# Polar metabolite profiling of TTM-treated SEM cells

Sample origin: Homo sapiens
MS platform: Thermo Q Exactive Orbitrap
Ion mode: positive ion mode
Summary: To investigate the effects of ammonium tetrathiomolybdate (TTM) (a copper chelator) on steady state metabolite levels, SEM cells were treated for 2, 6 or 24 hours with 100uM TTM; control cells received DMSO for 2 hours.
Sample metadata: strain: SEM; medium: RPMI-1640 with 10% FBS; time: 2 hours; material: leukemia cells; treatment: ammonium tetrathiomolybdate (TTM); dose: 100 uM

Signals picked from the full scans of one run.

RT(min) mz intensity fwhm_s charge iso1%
6.42 455.034 3.4e5 66 - -
6.42 413.143 1.1e5 15 - -
6.44 333.117 2.1e5 10 - -
6.44 369.188 1.7e5 8 - -
6.46 165.052 3.3e5 22 - -
6.46 402.198 2.8e5 10 - -
6.46 837.920 1.8e5 36 - -
6.46 172.097 9.4e4 34 - -
6.46 311.135 8.7e4 6 - -
6.48 262.129 7.6e5 13 1 12
6.48 365.999 6.9e5 14 - -
6.48 281.077 2.8e5 12 - -
6.48 237.051 1.1e5 6 - -
6.48 356.193 9.5e4 6 - -
6.50 355.115 5.3e5 14 - -
6.50 289.056 4.8e5 17 - -
6.50 130.050 4.4e5 15 - -
6.50 211.072 3.4e5 17 - -
6.50 337.054 2.6e5 12 - -
6.50 317.208 2.6e5 10 - -
6.50 380.120 2.0e5 22 - -
6.50 249.109 1.9e5 105 - -
6.50 164.092 1.8e5 22 - -
6.50 297.060 1.6e5 13 - -
6.50 295.093 1.6e5 57 - -
6.50 266.088 1.6e5 16 - -
6.50 357.130 1.4e5 56 - -
6.50 174.040 1.4e5 6 - -
6.50 311.038 1.3e5 20 - -
6.50 391.138 1.2e5 6 - -
6.51 180.066 6.8e5 13 - -
6.51 275.077 3.4e5 14 - -
6.51 273.073 2.8e5 12 - -
6.51 253.129 2.4e5 12 - -
6.51 270.062 2.3e5 13 - -
6.51 214.083 2.1e5 12 - -
6.51 172.025 1.9e5 8 - -
6.51 348.996 1.8e5 7 - -
6.51 170.093 1.4e5 9 - -
6.51 152.035 1.1e5 12 - -
6.51 138.019 1.1e5 7 - -
6.53 413.121 8.1e5 13 1 18
6.53 258.098 7.0e5 19 - -
6.53 271.093 6.9e5 15 - -
6.53 275.111 4.3e5 12 - -
6.53 257.078 3.9e5 14 - -
6.53 286.104 3.8e5 27 - -
6.53 128.071 3.5e5 27 - -
6.53 270.156 3.2e5 7 - -
6.53 332.098 3.1e5 25 - -
6.53 168.012 2.7e5 13 - -
6.53 315.072 2.7e5 16 - -
6.53 319.067 1.8e5 12 - -
6.53 116.046 1.7e5 17 - -
6.53 330.083 1.5e5 46 - -
6.53 345.130 1.5e5 20 - -
6.53 219.123 1.4e5 6 - -
6.53 343.065 1.3e5 42 - -
6.53 329.099 1.2e5 16 - -
6.53 338.109 1.2e5 9 - -
6.53 317.098 1.2e5 8 - -
6.53 339.119 1.0e5 12 - -
6.53 245.085 1.0e5 7 - -
6.55 630.051 5.7e5 39 - -
6.55 284.125 5.7e5 13 - -
6.55 385.125 3.5e5 19 - -
6.55 449.193 3.4e5 16 - -
6.55 433.198 3.4e5 17 - -
6.55 397.126 2.8e5 13 - -
6.55 311.182 2.6e5 10 - -
6.55 298.187 2.2e5 15 - -
6.55 327.120 2.2e5 16 - -
6.55 237.088 2.1e5 47 - -
6.55 354.083 2.1e5 19 - -
6.55 259.116 2.0e5 7 - -
6.55 386.109 1.9e5 35 - -
6.55 134.082 1.9e5 34 - -
6.55 325.104 1.8e5 44 - -
6.55 238.072 1.8e5 38 - -
6.55 436.197 1.8e5 14 - -
6.55 236.113 1.7e5 46 - -
6.55 355.067 1.6e5 14 - -
6.55 247.129 1.6e5 24 - -
6.55 242.114 1.6e5 8 - -
6.55 265.094 1.4e5 10 - -
6.55 338.088 1.4e5 14 - -
6.55 179.082 1.4e5 29 - -
6.55 240.051 1.4e5 41 - -
6.55 402.104 1.3e5 14 - -
6.55 113.035 1.3e5 9 - -
6.55 288.072 1.3e5 6 - -
6.55 182.045 1.2e5 14 - -
6.55 390.104 1.2e5 20 - -
6.55 128.144 1.2e5 57 - -
6.55 331.067 1.2e5 10 - -
6.55 312.072 1.2e5 9 - -
6.55 187.080 1.2e5 27 - -
6.55 258.062 9.7e4 13 - -
6.57 224.056 2.1e5 30 - -
6.57 305.135 2.0e5 59 - -
6.57 327.070 1.6e5 19 - -
6.57 303.072 1.2e5 13 - -
6.57 211.109 1.1e5 15 - -
6.57 239.067 1.1e5 7 - -
6.57 228.107 1.1e5 34 - -
6.57 760.587 1.1e5 13 - -
6.59 136.040 5.7e5 15 - -
6.59 140.127 3.9e5 265 - -
6.59 161.093 3.8e5 39 - -
6.59 205.091 3.0e5 15 - -
6.59 282.060 1.3e5 36 - -
6.59 122.060 1.2e5 30 - -
6.59 312.109 1.2e5 19 - -
6.59 378.104 1.2e5 22 - -
6.59 275.088 1.2e5 16 - -
6.59 252.087 1.2e5 36 - -
6.59 208.061 1.0e5 23 - -
6.61 166.062 7.4e5 13 - -
6.61 203.140 6.6e5 28 - -
6.61 318.130 6.2e5 14 - -
6.61 127.051 6.0e5 58 - -
6.61 444.381 4.1e5 336 - -
6.61 311.088 4.0e5 19 - -
6.61 212.056 3.4e5 23 - -
6.61 148.097 3.1e5 16 - -
6.61 267.098 2.9e5 39 - -
6.61 237.170 2.3e5 95 - -
6.61 284.198 1.8e5 38 - -
6.61 265.083 1.6e5 17 - -
6.61 286.250 1.5e5 66 - -
6.61 263.158 1.5e5 20 - -
6.61 372.093 1.4e5 37 - -
6.61 317.087 1.4e5 37 - -
6.61 340.104 1.3e5 31 - -
6.61 388.125 1.3e5 31 - -
6.61 310.093 1.2e5 13 - -
6.61 310.113 1.2e5 30 - -
6.61 363.140 1.2e5 8 - -
6.61 291.120 1.2e5 20 - -
6.61 206.108 1.2e5 10 - -
6.61 318.083 1.2e5 16 - -
6.61 266.067 1.1e5 6 - -
6.63 190.108 5.1e5 148 - -
6.63 424.147 1.6e5 16 - -
6.63 140.071 1.6e5 45 - -
6.63 631.054 1.5e5 59 - -
6.63 838.916 1.4e5 45 - -
6.63 289.092 1.4e5 16 - -
6.63 416.120 1.3e5 12 - -
6.63 320.135 1.2e5 20 - -
6.63 160.097 1.1e5 23 - -
6.63 345.081 1.1e5 30 - -
6.65 305.087 4.4e5 19 - -
6.65 441.272 2.8e5 134 - -
6.65 142.098 2.0e5 31 - -
6.65 108.045 1.7e5 21 - -
6.65 158.118 1.1e5 17 - -
6.65 319.114 1.1e5 13 - -
6.67 227.087 8.0e5 19 - -
6.67 359.060 1.8e5 24 - -
6.67 258.109 1.6e5 45 - -
6.69 241.083 4.4e5 29 - -
6.69 250.052 2.7e5 57 - -
6.69 216.098 1.2e5 10 - -
6.71 158.045 4.9e5 22 - -
6.71 284.135 4.3e5 17 - -
6.71 200.092 2.8e5 29 - -
6.71 178.123 2.4e5 72 - -
6.71 312.093 2.0e5 28 - -
6.71 354.104 1.9e5 24 - -
6.71 261.145 1.9e5 23 - -
6.71 205.119 1.8e5 26 - -
6.71 186.060 1.7e5 14 - -
6.71 440.945 1.6e5 54 - -
6.71 266.078 1.6e5 19 - -
6.71 350.146 1.3e5 19 - -
6.71 360.130 1.1e5 24 - -
6.71 238.093 1.1e5 19 - -
6.71 243.061 1.1e5 9 - -
6.71 276.072 1.1e5 10 - -
6.73 285.109 6.0e5 31 - -
6.73 129.103 5.3e5 23 - -
6.73 223.072 1.9e5 67 - -
6.73 184.080 1.8e5 22 - -
6.73 348.093 1.5e5 37 - -
6.73 428.277 1.3e5 17 - -
6.73 449.339 1.1e5 14 - -
6.73 384.093 1.1e5 24 - -
6.73 226.160 1.0e5 7 - -
6.75 312.166 2.4e5 15 - -
6.75 325.161 1.6e5 9 - -
6.75 317.049 1.2e5 9 - -
6.77 267.108 1.2e5 10 - -
6.78 195.038 8.1e5 20 - -
6.78 121.040 6.8e5 21 - -
6.78 288.072 1.2e5 12 - -
6.78 281.114 1.1e5 12 - -
6.80 292.115 7.6e5 16 1 13
6.80 118.123 6.0e5 29 - -
6.80 191.103 5.6e5 32 - -
